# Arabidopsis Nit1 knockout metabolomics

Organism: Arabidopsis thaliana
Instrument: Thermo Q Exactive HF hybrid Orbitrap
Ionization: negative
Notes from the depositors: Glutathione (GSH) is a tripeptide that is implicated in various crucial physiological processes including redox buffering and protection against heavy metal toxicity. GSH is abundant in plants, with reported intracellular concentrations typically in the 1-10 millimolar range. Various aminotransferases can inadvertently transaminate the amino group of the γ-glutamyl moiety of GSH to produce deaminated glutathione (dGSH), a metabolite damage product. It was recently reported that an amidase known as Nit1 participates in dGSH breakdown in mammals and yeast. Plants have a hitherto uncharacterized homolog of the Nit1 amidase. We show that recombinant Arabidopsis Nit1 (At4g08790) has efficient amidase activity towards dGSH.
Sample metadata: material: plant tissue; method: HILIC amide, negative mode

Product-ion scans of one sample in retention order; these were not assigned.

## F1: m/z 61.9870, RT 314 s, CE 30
> 25 %: 61.9870

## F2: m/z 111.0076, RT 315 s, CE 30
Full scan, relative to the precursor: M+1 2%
> 25 %: 55.0176 / 83.0126 | 5–25 %: 111.0076

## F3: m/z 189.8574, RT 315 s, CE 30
> 25 %: 143.8642 / 161.8750 | 5–25 %: 61.9870 / 189.8574

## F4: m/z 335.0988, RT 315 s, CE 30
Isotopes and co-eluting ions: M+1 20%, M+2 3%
> 25 %: 213.0300 / 213.0559 | 5–25 %: 113.0233 / 134.1306 / 315.6721

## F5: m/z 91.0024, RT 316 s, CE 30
> 25 %: 55.7047 / 63.2440 / 64.4383 / 83.1105 / 85.2372

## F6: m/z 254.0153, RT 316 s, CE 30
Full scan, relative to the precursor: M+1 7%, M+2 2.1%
> 25 %: 61.9870

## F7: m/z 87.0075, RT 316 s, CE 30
> 25 %: 87.0074 | 5–25 %: 54.2958 / 60.6140

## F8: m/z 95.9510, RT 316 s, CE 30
> 25 %: 95.9511 | ≤ 5 %: 52.8926 / 74.0971 / 79.9561

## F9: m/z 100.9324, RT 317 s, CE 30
> 25 %: 100.9324 | ≤ 5 %: 57.0334 / 59.0127 / 73.0282

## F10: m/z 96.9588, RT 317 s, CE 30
> 25 %: 96.9589 | 5–25 %: 79.9561

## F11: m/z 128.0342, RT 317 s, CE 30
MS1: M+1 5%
> 25 %: 128.0342 | ≤ 5 %: 51.5686 / 68.8317 / 102.1165 / 111.9547

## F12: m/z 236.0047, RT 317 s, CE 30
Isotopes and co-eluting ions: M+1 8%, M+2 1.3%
> 25 %: 61.9870 | 5–25 %: 142.9977

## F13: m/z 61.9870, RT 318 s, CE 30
> 25 %: 61.9870

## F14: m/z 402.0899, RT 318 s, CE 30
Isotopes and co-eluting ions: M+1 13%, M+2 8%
> 25 %: 74.9897 / 95.9511 / 96.9589 / 402.0900 | 5–25 %: 79.9561 / 160.0793 / 259.0131 | ≤ 5 %: 85.0282 / 195.0326 / 241.0025 / 274.9906

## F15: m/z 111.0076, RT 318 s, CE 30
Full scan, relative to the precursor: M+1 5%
> 25 %: 55.0176 / 83.0126 | 5–25 %: 111.0075

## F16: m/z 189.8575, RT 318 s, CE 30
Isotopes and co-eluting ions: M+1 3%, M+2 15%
> 25 %: 143.8642 / 161.8749 | 5–25 %: 61.9870 / 189.8574

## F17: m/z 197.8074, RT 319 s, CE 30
> 25 %: 160.8414 / 162.8383 / 197.8075

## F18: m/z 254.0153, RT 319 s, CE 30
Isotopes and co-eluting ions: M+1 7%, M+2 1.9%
> 25 %: 61.9870

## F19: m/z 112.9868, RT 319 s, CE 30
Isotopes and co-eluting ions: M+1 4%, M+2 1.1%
> 25 %: 68.9944 | 5–25 %: 60.6142 / 69.2947 / 72.9918 / 86.6653 / 112.9869

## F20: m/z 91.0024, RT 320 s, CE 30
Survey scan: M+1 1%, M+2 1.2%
> 25 %: 55.0231 / 68.9311

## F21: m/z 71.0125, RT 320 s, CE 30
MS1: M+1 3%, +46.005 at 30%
> 25 %: 71.0125 | 5–25 %: 53.0020 | ≤ 5 %: 68.9968

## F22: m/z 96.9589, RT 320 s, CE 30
> 25 %: 96.9589 | 5–25 %: 79.9561 | ≤ 5 %: 78.9578

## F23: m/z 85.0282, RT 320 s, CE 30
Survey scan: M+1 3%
> 25 %: 55.0177 / 57.2522 / 74.7486

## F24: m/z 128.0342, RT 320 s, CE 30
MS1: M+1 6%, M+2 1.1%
> 25 %: 128.0342 | ≤ 5 %: 82.0283 / 93.9560 / 122.8800

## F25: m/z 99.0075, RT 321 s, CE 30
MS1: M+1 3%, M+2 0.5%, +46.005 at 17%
> 25 %: 71.0126 | 5–25 %: 99.0076 | ≤ 5 %: 53.0021

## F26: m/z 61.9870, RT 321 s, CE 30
> 25 %: 61.9870

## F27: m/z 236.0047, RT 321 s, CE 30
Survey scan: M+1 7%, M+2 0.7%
> 25 %: 61.9870 | 5–25 %: 142.9977

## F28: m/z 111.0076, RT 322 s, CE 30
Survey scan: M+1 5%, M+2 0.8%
> 25 %: 83.0126 | 5–25 %: 55.0176 / 111.0076

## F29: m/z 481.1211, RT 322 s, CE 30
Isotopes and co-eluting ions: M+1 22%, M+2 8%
> 25 %: 221.1004 / 301.0576 / 481.1216 | 5–25 %: 59.0126 / 161.0965 / 237.0949 | ≤ 5 %: 56.9791 / 71.0125 / 79.9561 / 89.0232 / 98.9546

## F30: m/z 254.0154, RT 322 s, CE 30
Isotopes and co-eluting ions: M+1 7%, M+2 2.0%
> 25 %: 61.9870
